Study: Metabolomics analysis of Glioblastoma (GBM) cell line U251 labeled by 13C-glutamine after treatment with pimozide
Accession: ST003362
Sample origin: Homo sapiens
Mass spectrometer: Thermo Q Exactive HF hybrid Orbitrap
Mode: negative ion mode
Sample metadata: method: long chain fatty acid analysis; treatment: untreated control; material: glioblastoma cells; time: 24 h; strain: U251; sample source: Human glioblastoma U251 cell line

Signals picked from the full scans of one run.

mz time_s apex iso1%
323.260 746 1.5e5 21
557.290 747 2.3e5 36
593.339 747 1.3e5 -
535.349 747 1.7e5 30
577.277 747 1.4e5 29
591.293 747 1.2e5 -
466.330 747 1.9e5 -
609.215 747 1.7e5 -
521.333 747 1.9e5 32
737.185 747 9.4e4 -
411.276 748 9.5e4 30
735.187 748 4.9e5 42
242.163 748 4.5e5 -
198.079 748 2.6e5 11
381.114 748 2.3e5 23
397.260 748 1.1e5 30
648.296 748 1.1e5 -
564.150 748 1.8e5 -
464.314 749 1.1e5 -
323.145 749 7.9e4 -
315.255 749 2.5e5 20
519.150 749 1.8e5 -
387.098 749 1.7e5 -
499.167 749 1.5e5 31
707.697 749 8.5e4 -
433.103 750 1.9e5 41
458.327 750 1.1e5 -
648.390 750 8.0e4 -
475.343 750 4.5e5 33
497.324 750 8.4e4 -
594.339 750 7.9e4 37
483.308 750 1.3e5 35
622.374 750 1.2e5 -
398.328 750 1.4e5 -
650.404 750 8.2e4 33
551.384 751 1.7e5 28
636.388 751 1.6e5 -
626.315 751 1.6e5 63
412.344 751 8.9e4 -
695.343 751 1.6e5 41
456.243 751 1.8e5 -
211.134 752 8.7e4 -
368.220 752 3.1e5 -
358.297 752 5.2e5 23
345.244 752 2.1e5 -
356.281 752 1.5e5 23
508.377 752 1.0e5 -
611.322 752 1.5e5 -
694.432 752 1.2e5 -
680.417 753 1.7e5 42
413.291 753 1.6e5 28
299.260 753 5.6e5 21
358.239 753 4.3e5 27
479.278 753 2.1e5 25
574.316 753 1.8e5 -
434.321 753 1.7e5 -
497.285 753 1.2e5 -
237.186 753 5.2e5 16
367.286 753 2.4e5 -
370.145 753 1.3e5 -
448.336 753 1.5e5 24
369.215 753 8.3e4 -
547.283 754 1.9e5 -
187.098 754 9.8e4 -
263.202 754 9.0e4 -
559.305 754 2.3e5 -
275.202 754 1.0e5 -
447.333 754 5.2e5 -
323.145 754 1.7e5 27
264.160 754 1.0e5 -
624.226 755 2.5e5 39
476.279 755 1.3e5 -
249.186 755 8.8e4 -
417.322 755 2.9e5 26
647.321 755 1.4e5 -
554.291 755 1.2e5 35
403.307 755 3.4e5 28
650.443 755 1.6e5 40
495.272 755 1.0e5 -
546.318 756 1.1e5 29
629.332 756 9.8e4 21
532.301 756 2.0e5 -
564.243 756 1.7e5 37
287.223 756 1.1e5 -
303.200 756 1.4e5 -
506.289 757 5.7e5 27
363.231 757 1.1e5 -
535.304 757 4.8e5 37
256.087 757 1.1e5 -
606.215 757 8.2e4 50
370.261 757 1.7e5 26
391.289 757 8.9e4 -
478.294 757 1.2e5 -
447.297 758 1.4e5 -
461.313 758 9.4e4 -
356.281 758 1.8e5 -
634.373 758 1.1e5 -
597.306 758 2.8e5 44
520.304 758 1.2e5 -
682.329 758 1.7e5 -
225.186 758 1.7e5 -
313.238 758 1.1e5 -
401.180 758 1.2e5 -
624.297 759 1.1e5 -
429.286 759 1.9e5 25
603.333 759 1.2e5 -
468.207 759 1.3e5 -
668.312 759 1.5e5 -
372.161 759 1.4e5 33
415.324 759 2.2e5 32
410.291 759 1.9e5 -
275.202 759 1.2e5 -
621.298 759 1.0e5 49
436.252 759 1.5e5 -
615.318 759 1.2e5 -
546.363 759 1.0e5 -
681.326 760 4.9e5 -
582.323 760 8.4e4 -
667.309 761 4.4e5 -
417.322 761 1.9e5 25
403.307 761 2.4e5 20
375.276 761 1.3e5 -
556.305 761 2.7e5 30
361.260 761 1.3e5 16
431.301 762 2.2e5 -
321.244 762 2.1e5 21
445.317 762 1.6e5 -
506.326 762 1.4e5 36
538.315 762 1.4e5 -
415.272 762 1.4e5 -
739.240 762 8.3e4 -
283.228 762 1.5e5 13
635.381 762 8.0e4 -
407.263 762 1.3e5 -
579.390 762 2.3e5 35
680.417 762 9.2e4 -
652.421 762 1.3e5 -
388.279 763 1.6e5 -
666.437 763 8.3e4 -
475.262 764 2.3e5 -
692.417 764 9.8e4 41
594.378 765 1.4e5 -
628.421 765 4.7e5 35
642.437 765 2.8e5 35
608.395 765 8.2e4 -
211.134 765 1.7e5 15
376.252 766 7.9e4 -
407.263 766 1.4e5 27
435.212 766 1.3e5 26
295.228 766 2.9e5 -
447.333 767 4.8e5 27
220.961 767 9.3e4 -
690.439 768 1.6e5 42
323.260 768 2.5e5 23
478.330 768 8.4e4 -
413.347 768 2.2e5 -
747.433 768 8.2e4 -
733.418 768 8.3e4 46
305.212 769 1.1e5 -
556.345 769 7.9e4 -
363.232 769 1.3e5 -
370.260 769 1.2e5 -
644.476 769 2.1e5 -
325.275 769 1.6e5 -
535.305 769 1.4e5 -
658.491 769 1.4e5 40
395.329 769 8.1e4 -
430.290 770 8.8e4 -
645.479 770 8.1e4 -
579.464 770 1.0e5 34
713.435 770 9.7e4 -
255.175 770 4.3e5 -
429.286 770 3.2e5 -
727.451 770 9.4e4 51
560.308 770 8.7e4 -
388.253 770 8.6e4 -
256.179 770 8.4e4 -
356.976 770 8.0e4 -
255.215 771 2.8e5 14
319.190 771 2.6e5 19
333.205 771 1.7e5 20
358.973 771 1.1e5 -
187.098 771 9.3e4 -
360.971 771 8.0e4 -
503.411 771 7.7e4 36
559.305 771 2.4e5 -
297.208 771 1.8e5 20
372.989 771 8.7e4 -
625.338 772 1.1e5 33
390.183 772 8.9e4 -
418.318 772 8.6e4 -
406.263 772 8.1e4 -
389.180 772 3.4e5 -
407.263 772 2.7e5 30
356.206 773 9.9e4 -
387.028 773 8.2e4 -
354.151 773 1.6e5 -
371.153 773 1.5e5 -
411.146 773 1.0e5 -
543.463 773 2.4e5 39
